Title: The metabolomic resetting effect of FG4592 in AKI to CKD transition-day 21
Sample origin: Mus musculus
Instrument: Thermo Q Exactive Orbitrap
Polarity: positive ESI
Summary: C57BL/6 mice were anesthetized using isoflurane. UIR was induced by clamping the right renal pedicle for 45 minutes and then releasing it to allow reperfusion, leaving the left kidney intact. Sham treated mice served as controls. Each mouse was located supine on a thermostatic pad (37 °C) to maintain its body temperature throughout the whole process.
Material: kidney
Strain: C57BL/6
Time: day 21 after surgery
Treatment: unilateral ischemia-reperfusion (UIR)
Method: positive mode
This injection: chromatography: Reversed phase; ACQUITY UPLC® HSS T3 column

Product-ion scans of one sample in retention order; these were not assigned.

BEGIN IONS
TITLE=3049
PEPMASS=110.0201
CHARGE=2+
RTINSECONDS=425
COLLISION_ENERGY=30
55.0550 2
68.0500 3
69.0704 5
77.9991 4
82.0656 3
86.0067 3
87.0044 100
87.5059 5
88.0044 3
94.0121 5
96.0096 26
97.0097 4
98.5123 15
113.9637 21
131.9741 22
154.9900 3
END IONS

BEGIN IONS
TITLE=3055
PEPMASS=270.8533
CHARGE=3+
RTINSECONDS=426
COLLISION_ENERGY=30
62.0607 10
81.0702 32
85.0652 9
87.0445 34
89.0602 13
95.0858 12
102.0915 84
123.1168 100
144.1017 77
164.6092 9
193.1382 56
193.6399 11
202.1071 44
203.1032 11
214.1436 28
215.1057 19
225.0840 8
284.1843 5
302.1946 24
324.2157 5
344.2048 21
345.2390 8
END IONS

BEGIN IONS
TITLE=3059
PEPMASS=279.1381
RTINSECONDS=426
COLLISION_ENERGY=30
57.0706 27
149.0230 100
149.0740 2
150.0264 5
167.0335 3
END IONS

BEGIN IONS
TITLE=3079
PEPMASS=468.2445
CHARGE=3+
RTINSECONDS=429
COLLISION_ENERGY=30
102.0551 13
106.0499 7
120.0807 18
129.1023 42
185.0920 8
213.0866 8
216.0975 7
226.1181 62
226.1533 29
244.1278 7
314.1343 48
323.1717 13
331.1599 100
332.1635 19
341.1806 15
459.2584 7
502.2649 17
574.2798 24
575.2889 6
617.2911 26
687.3642 12
716.3607 12
END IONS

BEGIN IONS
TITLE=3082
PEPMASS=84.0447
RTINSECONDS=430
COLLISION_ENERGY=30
55.0549 1
56.0502 20
57.0341 1
59.0497 1
84.0447 100
END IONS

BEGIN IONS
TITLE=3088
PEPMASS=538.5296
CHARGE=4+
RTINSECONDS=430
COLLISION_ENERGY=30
201.0866 18
213.0869 31
215.1385 39
226.1185 50
240.1336 40
244.1286 27
260.1970 25
344.1260 27
391.1975 17
475.3225 21
552.8244 23
585.2516 100
586.2516 35
587.2571 19
603.4208 24
673.8845 21
716.2927 27
718.4376 24
847.5044 16
865.5097 41
866.5129 20
993.6044 16
END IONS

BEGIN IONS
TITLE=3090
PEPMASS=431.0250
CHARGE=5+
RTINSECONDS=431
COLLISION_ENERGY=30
201.0867 42
209.0916 66
213.0866 92
215.1389 77
216.1348 33
226.1183 100
240.1341 72
244.1290 43
260.1960 60
344.1253 55
456.2095 68
475.3252 46
587.2484 33
603.4147 54
618.3665 36
673.8863 36
683.3904 32
718.4461 50
719.4218 33
847.5040 35
865.5104 86
993.6105 35
END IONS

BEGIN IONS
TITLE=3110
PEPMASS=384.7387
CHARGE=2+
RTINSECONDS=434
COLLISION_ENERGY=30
55.0549 6
70.0657 7
72.0813 100
73.0846 4
86.0968 29
90.0552 25
102.0914 6
123.1166 4
129.1021 9
143.1174 4
157.0968 7
202.1068 5
276.6842 5
326.2185 4
393.2246 4
410.2496 9
566.3406 10
612.3800 10
613.3806 3
651.4269 6
669.4031 16
670.4064 5
END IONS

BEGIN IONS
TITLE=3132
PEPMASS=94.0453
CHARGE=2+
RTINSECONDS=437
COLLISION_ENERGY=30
53.0393 12
59.5218 10
62.0242 4
67.0548 6
68.5270 10
71.0296 100
71.5301 11
72.0285 6
78.0373 5
80.0348 52
80.5354 8
81.0337 5
82.5374 20
83.0382 4
87.0426 3
89.0398 2
91.0545 33
91.5428 5
92.0577 4
100.0244 5
105.0448 8
118.0348 5
END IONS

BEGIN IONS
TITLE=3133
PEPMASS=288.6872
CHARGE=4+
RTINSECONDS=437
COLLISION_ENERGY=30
81.0702 23
84.0813 7
102.0915 54
123.1167 82
124.1205 7
143.0938 32
145.0497 20
173.0954 5
183.0294 8
184.0322 8
184.1334 7
193.1384 61
193.6406 8
202.1072 100
227.1395 5
228.1230 6
233.1157 7
242.0522 8
243.1463 18
245.1509 5
302.1970 24
345.2399 7
END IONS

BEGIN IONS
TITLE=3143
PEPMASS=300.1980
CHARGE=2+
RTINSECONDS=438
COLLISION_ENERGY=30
57.0706 10
81.0703 8
85.0651 11
114.5652 4
115.0390 4
123.0784 7
123.1168 28
143.0939 100
143.5957 14
156.1019 6
159.0652 6
165.1071 17
193.1384 51
193.6398 11
202.1073 13
216.1227 16
227.1387 6
245.1492 18
250.1541 15
250.6555 5
345.2380 7
459.2707 5
END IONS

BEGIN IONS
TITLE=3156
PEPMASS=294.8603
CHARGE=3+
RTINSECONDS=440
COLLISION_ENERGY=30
81.0703 25
84.0810 8
85.0650 17
114.5650 13
123.0784 9
123.1168 80
143.0939 100
143.5955 18
145.0494 13
156.1015 9
159.0647 14
162.0760 14
184.1330 18
190.1241 14
202.1071 82
216.1226 41
223.4879 12
227.1384 10
243.1453 9
245.1489 21
250.1539 33
302.1956 35
END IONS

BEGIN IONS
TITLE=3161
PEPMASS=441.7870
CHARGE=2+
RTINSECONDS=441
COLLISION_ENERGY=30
81.0704 9
84.0811 14
123.1168 47
159.0647 12
184.1319 23
184.1689 23
202.1070 34
216.1227 100
217.1262 12
234.1769 16
250.1541 11
264.6667 9
284.1850 18
284.6826 53
285.1842 22
291.1932 15
334.7267 47
335.2295 17
391.7425 14
392.2459 10
485.2852 14
585.3746 22
END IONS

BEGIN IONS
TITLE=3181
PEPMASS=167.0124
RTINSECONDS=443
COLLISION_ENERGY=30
84.9601 70
102.9704 19
107.0856 3
120.0807 100
120.9808 12
121.0648 3
121.0841 17
122.0602 4
124.0504 4
125.0712 4
125.9640 5
125.9859 4
126.0547 5
127.0389 3
131.0491 4
139.0865 3
140.0704 3
142.9668 7
143.9757 4
143.9964 9
144.9653 4
149.0231 53
END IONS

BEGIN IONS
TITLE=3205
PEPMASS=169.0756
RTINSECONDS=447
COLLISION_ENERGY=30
70.0657 8
88.9687 8
98.0604 4
106.9791 3
123.0802 3
124.0754 6
127.0390 4
127.0500 4
128.0194 3
128.0703 4
128.1068 3
128.9506 55
140.0703 3
141.0543 3
141.1018 4
142.0862 3
146.0292 3
146.9611 100
150.9878 3
151.0862 5
152.0701 6
169.0757 91
END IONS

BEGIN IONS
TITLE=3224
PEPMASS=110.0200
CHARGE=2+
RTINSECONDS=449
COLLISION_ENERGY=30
55.0549 2
69.0704 6
77.9991 4
82.0656 3
86.0068 3
87.0044 100
87.5060 5
88.0044 2
94.0121 4
96.0096 26
97.0097 4
98.5123 14
113.9637 20
131.9741 20
END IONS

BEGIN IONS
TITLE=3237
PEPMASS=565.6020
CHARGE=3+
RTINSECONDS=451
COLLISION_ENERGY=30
120.0807 7
129.1022 100
130.0860 9
147.1124 12
185.0923 8
209.0907 12
213.0865 17
226.1183 28
240.1340 13
244.1281 11
262.1401 13
328.1112 7
344.1253 28
409.2072 17
410.2073 9
447.2766 7
491.1860 8
585.2475 34
666.3387 14
779.3832 12
918.1940 10
1163.1516 12
END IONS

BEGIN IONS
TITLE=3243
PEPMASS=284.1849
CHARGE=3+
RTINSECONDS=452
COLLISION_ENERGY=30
81.0703 26
84.0811 8
95.0858 8
114.5652 12
123.1168 77
124.1201 9
143.0939 49
143.5955 9
145.0495 20
156.1023 7
162.0757 10
184.1331 19
190.1240 10
202.1071 100
203.1104 11
227.1383 8
243.1463 30
243.6472 4
245.1492 7
284.1845 9
324.2172 3
402.2103 6
END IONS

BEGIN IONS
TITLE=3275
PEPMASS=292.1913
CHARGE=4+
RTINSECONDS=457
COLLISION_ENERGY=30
81.0703 47
85.0651 9
102.0914 12
104.0705 9
114.5653 11
123.0782 8
123.1168 92
143.0939 67
143.5950 11
145.0491 20
163.0896 12
184.1324 23
193.1380 20
202.1067 100
203.1097 11
216.1228 33
243.1463 20
245.1496 20
250.1528 20
275.2000 20
284.1855 8
302.1958 9
END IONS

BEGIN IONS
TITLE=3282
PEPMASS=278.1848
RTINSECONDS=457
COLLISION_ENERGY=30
57.0706 28
149.0231 100
167.0337 2
END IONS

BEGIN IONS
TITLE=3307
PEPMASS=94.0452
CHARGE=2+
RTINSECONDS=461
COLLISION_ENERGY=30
53.0393 9
59.5217 10
62.0243 3
67.0548 4
68.5269 7
71.0296 100
71.5301 13
72.0283 5
78.0374 7
80.0348 55
80.5352 7
81.0333 3
82.5374 23
83.0380 4
89.0401 4
91.0545 25
91.5427 5
92.0578 4
94.0454 3
100.0246 4
105.0448 6
118.0350 5
END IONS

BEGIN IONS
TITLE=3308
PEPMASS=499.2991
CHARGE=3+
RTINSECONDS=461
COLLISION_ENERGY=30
120.0806 18
129.1021 100
143.1176 92
171.1126 11
177.0864 10
186.1233 65
196.1081 8
199.1082 8
227.1024 33
267.1821 17
282.1556 18
283.1398 26
285.1917 10
300.1658 8
356.2292 8
395.2401 16
396.2272 7
413.2491 26
437.2861 10
455.2948 25
568.3787 33
1164.6224 8
END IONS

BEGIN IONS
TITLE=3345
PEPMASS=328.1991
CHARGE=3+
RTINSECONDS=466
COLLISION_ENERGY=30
72.0815 4
81.0706 17
84.0813 3
86.0966 4
98.9846 5
114.5656 11
123.1168 55
139.0872 5
143.0939 100
143.5958 14
145.0496 4
159.0652 6
184.1336 14
184.6347 4
190.1243 20
202.1069 71
203.1121 3
216.1225 28
225.1597 21
245.1501 18
250.1549 16
284.2338 18
END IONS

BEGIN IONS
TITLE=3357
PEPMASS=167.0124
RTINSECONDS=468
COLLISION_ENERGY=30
84.9600 68
102.9704 19
108.0443 3
120.0807 100
120.9807 12
121.0650 3
121.0841 13
124.0506 5
125.0708 4
125.9641 4
125.9859 4
126.0549 4
127.0502 3
131.0489 3
138.0546 3
139.0863 3
140.0703 4
142.9669 7
143.9760 3
143.9965 9
144.9653 4
149.0231 46
END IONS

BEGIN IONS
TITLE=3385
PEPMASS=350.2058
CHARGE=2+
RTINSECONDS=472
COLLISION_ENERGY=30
72.0814 4
81.0703 13
102.0916 4
115.0393 9
123.1168 49
124.1204 3
140.1438 6
143.0938 100
143.5952 17
156.1020 13
159.0649 22
176.0920 4
184.1333 29
202.1073 53
216.1227 55
217.1264 7
245.1498 10
250.1537 82
250.6553 26
324.2169 11
341.2432 8
459.2715 4
END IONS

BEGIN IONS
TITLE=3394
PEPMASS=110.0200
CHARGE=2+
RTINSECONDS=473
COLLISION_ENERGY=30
55.0550 2
68.0500 2
69.0704 7
72.9376 2
77.9990 3
82.0656 3
86.0067 3
87.0044 100
87.5060 5
94.0121 5
96.0095 33
97.0098 5
98.5122 17
113.9637 22
131.9741 22
154.9897 2
END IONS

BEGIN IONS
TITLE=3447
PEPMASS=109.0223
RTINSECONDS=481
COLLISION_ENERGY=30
67.0548 3
77.9990 4
80.0498 2
82.0654 2
86.0067 10
87.0043 100
94.0121 6
95.0119 2
96.0095 28
END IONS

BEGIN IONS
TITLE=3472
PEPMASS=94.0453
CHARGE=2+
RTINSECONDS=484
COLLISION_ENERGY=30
53.0393 8
59.5218 10
62.0243 4
67.0548 4
68.5269 9
71.0296 100
71.5301 12
72.0283 6
78.0374 7
80.0348 60
80.5353 7
81.0335 5
82.5374 21
83.0380 3
83.5361 2
91.0545 19
91.5426 6
92.0579 3
94.0453 3
100.0246 4
105.0448 5
118.0349 5
END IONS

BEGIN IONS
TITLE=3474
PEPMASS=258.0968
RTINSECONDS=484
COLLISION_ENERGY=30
106.0651 5
140.0681 1
240.0866 2
258.0971 100
END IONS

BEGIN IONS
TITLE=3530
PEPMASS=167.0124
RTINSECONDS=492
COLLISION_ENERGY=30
84.9601 68
102.9704 19
120.0808 100
120.9808 11
121.0655 4
121.0842 14
122.0598 3
124.0503 4
125.0708 3
125.9643 4
125.9858 4
126.0550 3
127.0389 3
131.0489 3
139.0863 3
140.0702 3
142.9667 7
143.9753 5
143.9968 7
144.9661 3
149.0231 38
149.0709 3
END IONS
